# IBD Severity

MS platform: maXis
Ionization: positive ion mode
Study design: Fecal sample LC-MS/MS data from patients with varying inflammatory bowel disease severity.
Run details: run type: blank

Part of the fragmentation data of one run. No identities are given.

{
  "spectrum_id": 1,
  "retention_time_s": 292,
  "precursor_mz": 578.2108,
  "ions": [[104.0519,0.03],[109.0696,0.06],[122.1029,0.04],[131.0496,0.03],[151.0930,0.04],[157.0989,0.04],[160.0712,0.04],[161.0499,0.04],[180.0989,0.07],[208.1326,0.04],[222.1687,0.04],[257.0829,0.04],[261.1054,0.04],[266.1629,0.05],[348.1508,0.04],[389.1102,0.05],[402.0901,0.04],[407.1141,0.07],[408.1198,0.08],[435.1167,0.57],[436.1154,0.24],[453.1242,1.00],[454.1332,0.43],[455.1320,0.12],[558.1879,0.06],[561.1936,0.04],[562.1708,0.04],[578.2141,0.14]]
}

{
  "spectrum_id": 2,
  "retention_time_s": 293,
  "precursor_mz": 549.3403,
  "ions": [[261.1016,0.03],[271.1415,0.03],[299.1738,0.43],[300.1809,1.00],[301.1850,0.18],[307.1935,0.03],[424.2528,0.08],[425.2639,0.14],[426.2677,0.03],[547.3510,0.03],[549.3450,0.19]]
}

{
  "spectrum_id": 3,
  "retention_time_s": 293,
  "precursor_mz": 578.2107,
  "ions": [[119.0881,0.06],[126.0905,0.08],[160.0736,0.05],[166.0517,0.05],[177.0626,0.04],[180.1022,0.09],[208.0500,0.04],[209.0774,0.05],[239.1502,0.05],[261.1078,0.12],[264.1302,0.05],[270.0383,0.08],[271.1738,0.04],[288.0437,0.07],[291.1432,0.04],[349.1166,0.06],[389.1107,0.05],[407.1231,0.08],[417.1031,0.07],[435.1165,0.93],[436.1156,0.21],[437.1198,0.04],[453.1284,1.00],[454.1317,0.32],[455.1384,0.07],[540.1610,0.06],[541.1704,0.05],[578.2105,0.07]]
}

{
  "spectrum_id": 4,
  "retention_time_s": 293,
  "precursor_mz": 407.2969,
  "ions": [[93.0704,0.51],[95.0865,0.80],[106.0686,0.35],[108.0788,0.72],[119.0898,0.61],[131.0872,0.76],[133.0670,0.55],[133.1017,0.55],[136.0371,0.77],[136.0959,0.38],[145.0967,0.50],[150.1287,0.46],[165.1584,0.49],[168.1001,0.68],[170.1062,0.36],[172.0784,0.53],[177.1274,0.46],[180.1023,1.00],[181.0963,0.38],[186.1125,0.51],[213.1622,0.76],[223.1351,0.36],[243.0990,0.35],[249.1833,0.35],[253.2094,0.49],[270.1841,0.37],[347.1738,0.36],[386.2050,0.35]]
}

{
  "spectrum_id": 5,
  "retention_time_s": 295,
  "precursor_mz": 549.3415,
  "ions": [[132.1007,0.03],[135.0955,0.04],[136.1131,0.07],[146.1086,0.04],[152.0292,0.04],[159.1176,0.03],[167.1428,0.04],[173.1182,0.04],[180.0988,0.09],[185.0516,0.04],[196.0967,0.03],[206.1179,0.05],[217.1148,0.03],[242.0650,0.04],[261.1042,0.14],[299.1713,0.47],[300.1801,1.00],[301.1837,0.17],[304.1610,0.03],[309.1415,0.04],[350.1277,0.04],[424.2531,0.07],[425.1432,0.06],[425.2608,0.16],[426.2664,0.13],[427.2608,0.04],[447.2472,0.04],[547.3538,0.09]]
}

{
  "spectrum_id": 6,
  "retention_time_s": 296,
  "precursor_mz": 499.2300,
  "ions": [[121.0993,0.05],[124.0738,0.07],[139.0768,0.06],[145.0972,0.10],[147.1096,0.06],[153.0922,0.07],[159.1210,0.08],[161.0411,0.05],[161.0947,0.06],[163.0757,0.07],[177.1595,0.05],[180.0944,0.08],[185.1303,0.16],[187.1422,0.10],[203.1448,0.07],[218.1723,0.06],[219.1209,0.07],[227.1448,0.05],[253.1379,0.05],[257.1974,0.07],[261.1098,1.00],[262.1137,0.15],[271.1510,0.06],[295.0343,0.06],[358.0374,0.05],[359.1576,0.05],[374.1637,0.07],[382.1114,0.05]]
}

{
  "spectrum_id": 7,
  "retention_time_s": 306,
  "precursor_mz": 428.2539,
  "ions": [[96.0811,0.04],[105.0688,0.04],[121.1056,0.08],[124.0727,0.06],[129.0929,0.04],[135.1095,0.04],[136.1108,1.00],[137.1153,0.14],[140.0651,0.05],[140.1071,0.21],[149.0695,0.04],[156.1755,0.04],[159.0786,0.05],[159.1129,0.10],[161.1292,0.14],[210.1058,0.05],[215.0598,0.04],[255.2118,0.11],[259.1752,0.09],[265.1584,0.04],[273.2198,0.19],[285.1620,0.04],[303.1692,0.10],[391.1626,0.19],[392.1644,0.06],[409.1765,0.20],[410.1784,0.04],[412.3148,0.07]]
}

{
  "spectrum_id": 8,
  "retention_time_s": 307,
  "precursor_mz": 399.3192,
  "ions": [[95.0831,0.82],[99.1057,0.57],[102.0630,0.56],[105.0339,0.62],[105.0655,0.98],[117.0705,0.73],[119.0833,0.82],[121.0994,0.72],[123.1170,1.00],[126.0970,0.58],[148.1176,0.53],[161.0944,0.87],[161.1314,0.56],[169.0872,0.83],[175.0261,0.57],[180.1001,0.59],[185.1310,0.59],[189.1750,0.62],[211.1420,0.60],[215.0503,0.65],[227.1817,0.54],[245.1858,0.55],[253.0953,0.57],[259.2007,0.77],[276.1779,0.62],[279.1143,0.58],[364.2857,1.00],[397.3300,0.63]]
}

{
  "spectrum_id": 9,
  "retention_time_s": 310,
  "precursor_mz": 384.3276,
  "ions": [[91.0530,0.09],[95.0861,0.14],[105.0687,0.14],[107.0847,0.12],[109.0985,0.08],[113.0958,0.05],[119.0867,0.08],[121.0992,0.10],[133.1026,0.06],[135.1183,0.11],[137.1335,0.08],[145.1019,0.05],[146.1047,0.05],[147.1186,0.11],[161.0903,0.05],[161.1333,0.07],[175.1467,0.05],[191.1783,0.05],[194.1503,0.05],[231.2120,0.11],[255.2072,0.06],[320.2905,0.08],[330.2784,0.12],[331.2817,0.07],[348.2882,1.00],[349.2905,0.33],[365.3115,0.27],[366.3189,0.08]]
}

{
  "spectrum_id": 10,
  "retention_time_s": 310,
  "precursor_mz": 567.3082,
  "ions": [[126.0943,0.13],[133.1113,0.11],[150.0914,0.09],[160.0721,0.13],[168.1065,0.08],[175.1045,0.09],[180.1020,0.32],[183.0518,0.09],[200.1510,0.11],[276.0539,0.09],[278.1527,0.09],[280.0980,0.09],[293.1569,0.10],[323.1381,0.09],[336.1833,0.09],[346.1630,0.09],[361.2946,0.15],[368.0725,0.09],[383.0794,0.09],[468.3033,0.09],[521.2977,0.10],[530.2844,0.21],[548.2984,0.46],[549.3079,0.32],[564.3236,0.09],[565.3024,0.10],[565.3584,0.10],[567.3093,1.00]]
}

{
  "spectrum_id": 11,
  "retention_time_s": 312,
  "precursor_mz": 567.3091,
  "ions": [[109.1075,0.10],[120.0752,0.12],[138.0882,0.10],[151.0448,0.11],[154.0531,0.11],[168.0970,0.15],[171.1136,0.10],[180.1025,0.80],[181.1085,0.17],[221.1124,0.10],[233.1476,0.13],[235.1073,0.11],[237.1757,0.11],[283.1420,0.11],[293.0578,0.11],[300.1528,0.12],[307.0085,0.12],[315.0994,0.11],[347.2175,0.10],[392.2070,0.11],[397.1789,0.15],[415.2838,0.11],[428.3003,0.12],[508.2899,0.11],[529.2032,0.11],[548.3083,0.53],[549.2893,0.14],[567.3095,1.00]]
}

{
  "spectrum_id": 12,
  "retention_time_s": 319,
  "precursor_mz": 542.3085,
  "ions": [[136.0403,0.07],[145.0982,0.04],[147.1139,0.02],[154.0472,0.03],[161.1358,0.02],[175.1109,0.02],[180.0992,0.02],[199.1442,0.02],[236.0907,0.05],[317.2263,0.03],[331.0670,0.12],[335.2357,0.05],[337.2489,0.03],[349.0777,0.12],[375.0612,0.05],[454.0956,0.02],[464.0826,0.09],[467.0799,0.06],[487.2307,0.02],[488.2755,0.05],[489.2805,0.03],[490.2988,0.02],[492.0789,0.23],[500.1099,0.02],[506.2814,0.03],[510.0908,1.00],[511.0933,0.02],[528.1008,0.70]]
}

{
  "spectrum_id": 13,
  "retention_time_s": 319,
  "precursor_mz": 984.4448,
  "ions": [[228.1317,0.03],[251.1120,0.02],[343.0130,0.03],[396.6650,0.02],[419.3422,0.02],[441.1905,0.04],[447.3181,0.03],[528.0947,0.03],[543.3206,0.03],[546.1087,1.00],[547.1137,0.25],[548.1221,0.12],[685.2299,0.02],[764.3567,0.02]]
}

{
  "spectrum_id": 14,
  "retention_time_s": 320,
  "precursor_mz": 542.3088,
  "ions": [[177.1291,0.02],[185.1301,0.03],[213.1631,0.03],[218.0789,0.02],[236.0895,0.04],[317.2262,0.03],[331.0680,0.10],[335.2316,0.03],[336.2417,0.02],[349.0809,0.12],[353.2471,0.03],[358.0567,0.03],[365.0701,0.02],[436.0951,0.05],[449.0804,0.02],[456.0768,0.02],[464.0877,0.11],[467.0825,0.09],[482.0995,0.05],[483.0966,0.02],[488.2733,0.03],[490.2937,0.02],[492.0803,0.34],[506.2921,0.03],[507.2858,0.02],[510.0893,1.00],[528.1007,0.70]]
}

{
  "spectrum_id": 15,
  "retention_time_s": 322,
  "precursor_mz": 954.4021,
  "ions": [[137.0228,0.06],[233.1732,0.05],[295.1354,0.06],[357.1758,0.05],[546.1143,1.00],[547.1199,0.40],[548.1157,0.13],[585.3105,0.05],[639.3334,0.06],[746.2439,0.05],[756.1899,0.05],[838.3463,0.05],[936.5775,0.06]]
}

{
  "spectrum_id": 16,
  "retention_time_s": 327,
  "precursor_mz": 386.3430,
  "ions": [[93.0679,0.08],[95.0872,0.14],[98.0613,0.12],[99.0677,0.07],[100.0753,0.08],[105.0725,0.19],[107.0874,0.25],[109.1006,0.16],[110.0993,0.15],[121.0986,0.11],[123.0805,0.07],[135.1180,0.20],[147.0811,0.07],[152.1026,0.07],[169.1028,0.07],[188.1373,0.07],[191.1426,0.11],[210.1336,0.07],[220.1587,0.09],[221.1449,0.07],[226.1775,0.07],[255.1191,0.12],[261.2148,0.07],[285.1059,0.07],[350.3041,1.00],[351.3050,0.15],[352.3227,0.07],[367.3315,0.21]]
}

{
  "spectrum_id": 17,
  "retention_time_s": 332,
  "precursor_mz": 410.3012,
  "ions": [[93.0656,0.05],[121.0991,0.05],[123.0781,0.05],[129.0668,0.06],[130.9968,0.04],[131.0838,0.06],[136.0751,0.23],[145.0961,0.09],[159.1136,0.07],[163.1088,0.08],[167.0837,0.04],[175.1521,0.05],[177.0863,0.05],[183.1096,0.06],[213.1581,0.06],[228.0703,0.04],[229.1516,0.04],[250.1632,0.04],[251.1651,0.04],[256.2131,0.06],[262.0747,0.05],[263.0833,0.08],[265.1075,0.05],[284.0782,0.06],[301.2056,0.05],[309.0782,0.06],[374.0579,0.08],[410.3009,1.00]]
}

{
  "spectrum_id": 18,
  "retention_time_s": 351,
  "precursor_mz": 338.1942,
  "ions": [[107.0486,0.07],[119.0876,0.06],[120.0510,0.11],[121.0576,0.06],[123.0822,0.12],[132.0711,0.06],[148.0390,0.88],[163.0690,0.06],[166.0488,1.00],[167.0537,0.17],[174.1010,0.08],[208.0577,0.17],[226.0745,0.09],[227.0800,0.07],[241.1938,0.09],[303.1976,0.05]]
}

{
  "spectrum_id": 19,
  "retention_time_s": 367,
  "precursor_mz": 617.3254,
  "ions": [[105.0732,0.04],[116.0523,0.04],[124.1139,0.04],[129.0744,0.03],[141.0535,0.03],[143.0829,0.07],[155.0871,0.14],[157.1000,0.20],[158.1076,0.25],[159.1200,0.04],[167.0728,0.03],[170.0975,0.03],[195.1095,0.03],[196.1134,0.06],[198.1234,0.03],[203.1670,0.04],[211.1339,0.05],[213.1632,0.06],[237.1088,0.06],[240.1754,1.00],[241.1765,0.34],[242.1831,0.06],[258.1871,0.09],[277.1392,0.08],[283.1129,0.04],[300.1960,0.11],[358.1497,0.04],[614.3899,0.04]]
}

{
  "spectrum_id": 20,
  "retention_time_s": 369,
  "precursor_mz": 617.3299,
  "ions": [[107.0860,0.03],[117.0702,0.04],[128.0607,0.05],[131.0875,0.05],[133.0996,0.03],[139.0796,0.04],[141.0727,0.04],[143.0833,0.04],[144.0920,0.03],[149.1279,0.02],[156.0859,0.04],[157.0995,0.22],[158.1059,0.15],[169.0877,0.02],[177.0921,0.03],[193.1242,0.03],[196.1144,0.04],[212.1399,0.05],[213.1618,0.06],[240.1731,1.00],[241.1734,0.14],[258.1905,0.03],[259.1709,0.05],[263.1266,0.03],[300.1886,0.09],[350.1944,0.03],[354.2867,0.03],[434.1390,0.02]]
}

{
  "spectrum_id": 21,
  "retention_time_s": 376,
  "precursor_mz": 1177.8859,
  "ions": [[339.2675,0.02],[357.2765,1.00],[358.2794,0.26],[359.2842,0.04],[375.2867,0.47],[376.2907,0.13],[393.2982,0.07],[767.5827,0.08],[768.5809,0.04],[785.5922,0.80],[786.5945,0.42],[787.5998,0.11]]
}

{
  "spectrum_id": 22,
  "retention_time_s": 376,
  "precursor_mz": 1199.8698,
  "ions": [[415.2792,1.00],[416.2829,0.27],[417.2865,0.04],[433.2887,0.16],[434.2928,0.04],[807.5721,0.68],[808.5735,0.37],[809.5791,0.10],[810.5789,0.03]]
}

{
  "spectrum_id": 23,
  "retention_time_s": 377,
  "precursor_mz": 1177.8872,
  "ions": [[339.2678,0.02],[357.2767,1.00],[358.2794,0.24],[359.2822,0.04],[375.2870,0.48],[376.2901,0.11],[377.2924,0.02],[393.2972,0.07],[767.5829,0.07],[768.5864,0.04],[769.5847,0.02],[785.5912,0.60],[786.5939,0.31],[787.5963,0.08]]
}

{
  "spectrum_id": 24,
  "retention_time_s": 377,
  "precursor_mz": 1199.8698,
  "ions": [[415.2782,1.00],[416.2816,0.28],[417.2823,0.06],[433.2862,0.20],[434.2893,0.04],[456.3050,0.03],[807.5695,0.77],[808.5720,0.39],[809.5757,0.09],[810.5786,0.03]]
}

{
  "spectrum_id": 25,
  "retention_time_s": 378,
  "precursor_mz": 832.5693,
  "ions": [[97.0649,0.03],[198.0542,0.05],[206.1988,0.03],[213.1204,0.04],[216.0633,0.04],[267.1222,0.03],[268.2637,0.04],[299.2572,0.76],[300.2598,0.13],[357.2778,0.05],[358.2862,0.04],[365.3110,0.04],[379.2276,0.03],[383.3280,0.09],[384.3299,0.04],[401.3443,0.05],[422.2639,0.31],[423.2786,0.03],[437.1913,0.04],[437.2513,0.03],[438.3613,0.06],[439.1835,0.03],[440.1953,0.03],[440.2749,1.00],[441.2780,0.28],[442.2931,0.05],[443.1862,0.03],[517.2877,0.03]]
}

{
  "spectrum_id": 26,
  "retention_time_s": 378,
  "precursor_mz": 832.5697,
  "ions": [[119.0851,0.03],[179.1066,0.04],[229.0426,0.07],[268.2643,0.07],[273.2201,0.04],[278.1945,0.04],[299.2574,0.59],[300.2636,0.13],[357.2783,0.07],[365.3234,0.17],[366.3143,0.06],[379.1770,0.03],[379.2163,0.05],[380.2206,0.04],[381.1904,0.04],[381.2147,0.04],[383.3270,0.09],[384.3335,0.07],[401.3419,0.10],[415.0563,0.04],[416.3319,0.03],[422.2621,0.35],[423.2720,0.06],[437.1942,0.07],[440.2733,1.00],[441.2809,0.16],[442.2738,0.05],[532.2590,0.03]]
}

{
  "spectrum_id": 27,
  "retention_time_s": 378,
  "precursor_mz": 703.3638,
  "ions": [[89.0620,0.04],[106.0735,0.03],[107.0861,0.03],[141.0676,0.04],[169.0992,0.07],[183.1203,0.10],[184.1221,0.06],[199.1338,0.04],[212.1448,0.05],[221.1526,0.04],[238.1540,0.04],[254.0454,0.03],[266.1896,1.00],[267.1941,0.19],[277.2170,0.04],[283.1239,0.03],[309.1269,0.06],[309.1697,0.04],[311.1118,0.04],[311.1553,0.03],[314.2113,0.04],[326.2118,0.40],[327.2207,0.06],[339.2664,0.05],[386.2320,0.04],[566.3096,0.04],[626.3208,0.06],[627.3260,0.03]]
}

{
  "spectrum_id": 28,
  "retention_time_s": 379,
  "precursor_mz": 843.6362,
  "ions": [[155.0657,0.04],[155.1062,0.05],[157.0833,0.05],[173.1044,0.04],[174.1321,0.04],[191.1763,0.04],[193.0899,0.05],[219.2137,0.06],[227.1811,0.04],[277.2159,0.06],[279.2328,0.04],[287.2131,0.04],[340.2653,0.05],[357.2736,0.18],[358.2822,0.06],[365.3210,0.06],[366.3252,0.04],[371.2759,0.04],[380.2995,0.05],[390.3252,0.05],[395.2849,0.05],[397.3079,0.91],[398.3179,0.31],[410.1875,0.05],[414.2552,0.07],[415.3192,1.00],[416.3195,0.20],[566.2280,0.05]]
}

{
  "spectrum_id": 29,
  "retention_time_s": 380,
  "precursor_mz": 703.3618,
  "ions": [[99.0461,0.03],[107.0861,0.04],[117.0684,0.04],[123.0398,0.04],[137.1174,0.05],[164.0867,0.04],[183.1147,0.09],[191.1255,0.05],[194.0943,0.05],[200.1396,0.04],[208.1421,0.04],[214.1214,0.04],[224.1466,0.05],[230.1152,0.04],[239.1443,0.04],[254.0968,0.05],[255.1160,0.04],[264.1652,0.05],[266.1874,1.00],[267.1920,0.14],[309.2093,0.04],[311.1398,0.04],[326.2086,0.36],[327.2161,0.06],[337.1222,0.04],[363.1669,0.04],[386.2281,0.04],[398.3142,0.05]]
}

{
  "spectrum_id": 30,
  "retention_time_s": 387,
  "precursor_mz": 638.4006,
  "ions": [[91.0521,0.09],[97.0662,0.06],[120.0923,0.06],[121.1006,0.06],[134.0591,1.00],[136.1088,0.06],[149.1341,0.06],[151.0730,0.07],[152.0685,0.50],[153.0750,0.07],[185.1270,0.06],[187.1458,0.09],[194.1198,0.06],[205.1516,0.09],[211.0557,0.12],[211.0871,0.08],[217.1481,0.06],[265.0612,0.07],[267.1626,0.07],[270.1694,0.06],[279.1360,0.07],[283.2739,0.06],[319.2172,0.06],[335.2152,0.08],[337.1004,0.08],[363.1792,0.06],[451.3210,0.08],[492.2432,0.07]]
}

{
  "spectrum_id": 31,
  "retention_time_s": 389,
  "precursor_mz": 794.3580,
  "ions": [[141.0966,0.05],[145.1045,0.04],[173.1086,0.04],[208.1236,0.04],[216.1652,0.05],[237.1104,0.07],[251.1397,0.05],[292.2055,0.12],[293.2051,0.11],[294.2034,0.05],[311.2156,0.04],[353.2368,0.04],[358.3160,0.05],[381.1453,0.06],[383.1996,0.04],[412.2453,0.05],[419.2544,0.05],[422.2326,0.04],[450.2875,0.04],[481.2417,0.06],[492.2989,0.06],[550.3168,0.12],[551.3105,0.07],[674.3233,0.08],[734.3392,0.13],[735.3386,0.08],[792.3242,0.04],[794.3560,1.00]]
}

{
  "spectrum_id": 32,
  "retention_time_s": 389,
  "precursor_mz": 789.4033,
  "ions": [[107.0091,0.06],[117.0943,0.07],[129.0705,0.10],[141.0652,0.06],[143.0879,0.10],[147.1270,0.05],[175.1355,0.07],[180.1100,0.06],[181.0861,0.05],[195.1032,0.06],[207.1160,0.05],[209.1281,0.18],[238.1618,0.08],[250.1572,0.07],[259.1835,0.09],[292.2055,1.00],[293.2012,0.14],[350.2621,0.06],[352.2232,0.78],[353.2306,0.29],[354.2335,0.05],[401.1785,0.06],[412.2487,0.23],[413.2482,0.09],[478.3005,0.06],[492.2980,0.06],[713.3550,0.06],[734.3367,0.06]]
}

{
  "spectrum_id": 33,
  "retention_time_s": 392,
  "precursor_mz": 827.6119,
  "ions": [[252.2679,0.03],[282.2761,1.00],[283.2792,0.20],[284.2825,0.03],[300.2861,0.48],[301.2894,0.09]]
}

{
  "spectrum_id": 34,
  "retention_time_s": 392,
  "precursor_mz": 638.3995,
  "ions": [[95.0801,0.08],[119.0827,0.11],[134.0588,0.86],[152.0694,1.00],[154.0878,0.06],[155.1119,0.06],[177.1595,0.05],[178.1210,0.05],[179.1068,0.06],[210.0831,0.06],[215.1392,0.06],[218.1554,0.06],[249.1485,0.07],[251.1491,0.07],[259.1650,0.06],[265.1312,0.05],[282.2735,0.15],[283.2840,0.09],[301.1350,0.06],[321.2215,0.06],[329.1603,0.07],[337.1046,0.07],[357.2054,0.06],[362.0260,0.05],[392.1050,0.05],[429.1025,0.05],[638.3959,0.08]]
}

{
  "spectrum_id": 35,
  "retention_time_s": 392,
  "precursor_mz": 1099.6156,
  "ions": [[139.0385,0.05],[282.2735,0.06],[295.1910,0.06],[313.2686,0.07],[410.3540,0.06],[414.3352,0.04],[493.3114,0.05],[495.2239,0.08],[510.3214,0.06],[512.2354,0.06],[528.3355,0.05],[553.4041,0.04],[570.2736,0.07],[571.2753,0.06],[572.2911,1.00],[572.3850,0.05],[573.2964,0.45],[574.2983,0.12],[575.3111,0.04],[576.3046,0.04],[614.2410,0.05],[1080.5009,0.04],[1099.6215,0.14]]
}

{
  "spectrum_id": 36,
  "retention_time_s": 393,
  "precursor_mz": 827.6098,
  "ions": [[252.2637,0.03],[282.2769,1.00],[283.2798,0.19],[284.2841,0.03],[300.2871,0.44],[301.2942,0.09]]
}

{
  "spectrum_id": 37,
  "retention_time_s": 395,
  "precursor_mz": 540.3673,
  "ions": [[121.0609,0.04],[123.0761,0.04],[124.1190,0.05],[127.0755,0.05],[131.0870,0.04],[132.0867,0.06],[133.0625,0.05],[147.0672,0.04],[148.0368,0.18],[151.1485,0.04],[165.1621,0.05],[166.0477,1.00],[167.0553,0.13],[173.0835,0.05],[179.0733,0.04],[181.0840,0.11],[193.0789,0.05],[209.1325,0.04],[241.1699,0.04],[246.1140,0.05],[251.1090,0.04],[253.1093,0.09],[269.2026,0.04],[282.2799,0.06],[308.1804,0.05],[362.2599,0.04],[522.2961,0.05],[537.1713,0.04]]
}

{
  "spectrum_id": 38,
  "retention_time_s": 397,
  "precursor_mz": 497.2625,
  "ions": [[95.0860,0.05],[99.0440,0.05],[104.1049,0.04],[105.1094,0.05],[124.9983,0.07],[146.1038,0.04],[155.0078,0.05],[159.1178,0.05],[167.9799,0.04],[179.1447,0.04],[184.0723,1.00],[185.0788,0.07],[196.9933,0.05],[202.1609,0.04],[211.1046,0.04],[281.1830,0.04],[307.2313,0.04],[309.1554,0.07],[313.2733,0.12],[323.1482,0.05],[397.2415,0.04],[417.2422,0.07],[461.2463,0.52],[462.2433,0.08],[477.3129,0.04],[479.2504,0.89],[480.2506,0.38],[481.2588,0.12]]
}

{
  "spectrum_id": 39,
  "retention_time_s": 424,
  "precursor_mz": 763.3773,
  "ions": [[119.0819,0.02],[149.0923,0.03],[159.0835,0.03],[159.1164,0.03],[177.0532,0.03],[181.0843,0.03],[194.1168,0.03],[221.0533,0.04],[248.0702,0.03],[306.0503,0.02],[321.1411,0.03],[352.1741,0.02],[365.1311,0.21],[365.1914,0.05],[369.1426,0.03],[384.2450,0.03],[407.2489,0.03],[421.2290,1.00],[422.2340,0.13],[423.2365,0.06],[546.2402,0.03],[618.2527,0.03],[704.3691,0.03],[726.1013,0.02]]
}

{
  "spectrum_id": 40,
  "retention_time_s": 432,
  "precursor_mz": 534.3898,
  "ions": [[97.0471,0.06],[104.1081,1.00],[105.1108,0.09],[116.0720,0.06],[123.0400,0.06],[123.1139,0.14],[124.9998,0.19],[125.1004,0.06],[126.0246,0.07],[129.1006,0.06],[136.0403,0.10],[140.0682,0.07],[183.0757,0.06],[184.0722,0.93],[195.0022,0.11],[197.0770,0.07],[237.1968,0.06],[251.9871,0.07],[287.1349,0.06],[288.1934,0.06],[295.1532,0.06],[351.1782,0.07],[390.2727,0.08],[501.2734,0.22],[519.2852,0.15],[532.3077,0.10],[532.3476,0.09],[534.3820,0.16]]
}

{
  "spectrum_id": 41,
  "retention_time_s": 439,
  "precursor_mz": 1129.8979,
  "ions": [[341.2814,0.11],[342.2874,0.03],[359.2917,1.00],[360.2951,0.28],[361.2986,0.03],[380.1771,0.03],[735.5914,0.03],[753.6014,0.04],[754.5978,0.02]]
}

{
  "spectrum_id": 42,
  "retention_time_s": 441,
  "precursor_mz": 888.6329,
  "ions": [[323.2713,0.10],[341.2834,0.14],[342.2876,0.04],[455.3138,0.08],[456.3078,0.04],[494.3234,1.00],[495.3275,0.39],[496.3295,0.08],[512.3329,0.68],[513.3323,0.20],[514.3378,0.04]]
}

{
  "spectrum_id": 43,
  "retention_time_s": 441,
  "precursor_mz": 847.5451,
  "ions": [[135.1186,0.03],[136.0435,0.03],[236.0948,0.03],[245.1855,0.03],[323.2704,0.08],[324.2686,0.04],[336.2146,0.63],[337.2185,0.10],[341.2818,0.30],[342.2813,0.05],[343.2927,0.03],[494.3242,1.00],[495.3274,0.34],[496.3256,0.06],[512.3312,0.34],[513.3337,0.09],[514.3400,0.03]]
}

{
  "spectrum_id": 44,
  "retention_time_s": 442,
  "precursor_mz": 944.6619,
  "ions": [[273.2210,0.09],[415.3185,0.16],[416.2876,0.02],[416.3280,0.04],[418.2919,0.12],[433.3301,1.00],[434.3333,0.26],[435.3370,0.06],[436.3040,0.02],[494.3273,0.08],[495.3238,0.04],[512.3336,0.06],[513.3397,0.03]]
}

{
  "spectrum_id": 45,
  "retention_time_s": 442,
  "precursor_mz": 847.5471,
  "ions": [[109.1030,0.05],[129.0919,0.04],[135.1179,0.07],[154.0503,0.06],[177.1558,0.04],[184.0723,0.04],[209.0781,0.04],[210.0792,0.04],[250.1089,0.05],[295.2020,0.04],[300.1817,0.04],[304.1537,0.04],[317.2917,0.04],[323.2738,0.11],[324.2727,0.06],[335.2219,0.08],[336.2151,0.60],[337.1508,0.04],[337.2179,0.27],[341.2843,0.26],[342.2911,0.06],[455.3006,0.05],[494.3263,1.00],[495.3263,0.26],[496.3259,0.07],[512.3386,0.40],[513.3441,0.07],[514.3539,0.04]]
}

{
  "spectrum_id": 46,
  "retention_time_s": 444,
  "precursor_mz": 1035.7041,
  "ions": [[104.1069,0.07],[137.0577,0.02],[173.0976,0.03],[184.0735,0.03],[215.1354,0.02],[263.1940,0.02],[331.1623,0.02],[341.2990,0.05],[342.3056,0.02],[354.2992,0.03],[384.1741,0.02],[421.2706,0.06],[492.3324,0.02],[494.3295,0.03],[506.3553,0.04],[508.2968,0.02],[512.3356,0.04],[517.3522,0.02],[524.3680,1.00],[525.2985,0.11],[525.3772,0.26],[526.3097,0.19],[526.3759,0.04],[527.3119,0.02],[528.3332,0.03],[534.3144,0.02],[629.3525,0.02]]
}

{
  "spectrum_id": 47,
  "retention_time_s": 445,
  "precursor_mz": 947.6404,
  "ions": [[136.0392,0.03],[154.0504,0.06],[177.0889,0.02],[415.3204,0.05],[416.2735,0.03],[418.2946,1.00],[419.2957,0.17],[420.2922,0.07],[432.2696,0.02],[433.3332,0.11],[434.3329,0.03],[435.3378,0.03],[436.3042,0.20],[437.3042,0.04],[494.3234,0.09],[495.3386,0.02],[512.3386,0.07]]
}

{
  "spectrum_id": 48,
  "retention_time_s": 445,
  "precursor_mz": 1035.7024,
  "ions": [[104.1082,0.20],[131.0700,0.05],[139.1113,0.05],[153.0581,0.05],[155.0121,0.06],[168.0041,0.05],[321.1732,0.05],[341.3007,0.06],[399.1969,0.06],[413.2194,0.05],[448.2796,0.06],[494.3276,0.09],[506.3626,0.09],[508.3199,0.07],[512.3538,0.06],[513.3399,0.06],[521.3085,0.05],[523.3055,0.05],[524.3727,1.00],[525.3062,0.11],[525.3760,0.25],[526.3119,0.27],[526.3757,0.06],[527.2519,0.05],[529.3492,0.05],[556.2888,0.06],[863.4698,0.05],[984.5370,0.05]]
}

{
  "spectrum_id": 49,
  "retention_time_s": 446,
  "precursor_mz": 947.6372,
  "ions": [[107.0867,0.02],[136.0369,0.04],[154.0491,0.07],[165.1110,0.02],[183.0630,0.03],[188.0886,0.02],[235.1273,0.02],[274.1144,0.02],[318.1674,0.03],[341.2805,0.03],[393.2737,0.02],[418.2936,1.00],[419.2981,0.33],[420.3075,0.07],[432.2867,0.02],[433.3291,0.04],[434.3371,0.03],[435.2841,0.02],[436.2161,0.04],[436.2999,0.22],[437.3068,0.08],[438.3103,0.03],[443.1980,0.02],[444.2024,0.02],[481.2742,0.02],[494.3228,0.06],[512.2961,0.02],[512.3465,0.05]]
}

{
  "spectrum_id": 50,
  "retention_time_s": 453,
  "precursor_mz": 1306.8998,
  "ions": [[418.2908,1.00],[419.2926,0.25],[420.2965,0.04],[436.3013,0.89],[437.3039,0.24],[438.3091,0.03]]
}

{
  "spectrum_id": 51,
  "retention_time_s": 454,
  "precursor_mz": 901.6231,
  "ions": [[123.0420,0.05],[141.0885,0.06],[142.0258,0.12],[152.1461,0.05],[155.0092,0.08],[157.0822,0.06],[165.0781,0.08],[263.1194,0.06],[294.3136,0.18],[312.3302,0.16],[377.1277,0.06],[381.1902,0.06],[418.2906,0.64],[419.2906,0.17],[423.2842,0.05],[425.2979,0.08],[427.3471,0.08],[448.3139,0.22],[450.3438,0.06],[458.2791,0.07],[460.2848,0.06],[464.3040,0.05],[466.3250,1.00],[467.3242,0.30],[468.2580,0.06],[468.3353,0.07],[469.1751,0.06],[469.2512,0.06]]
}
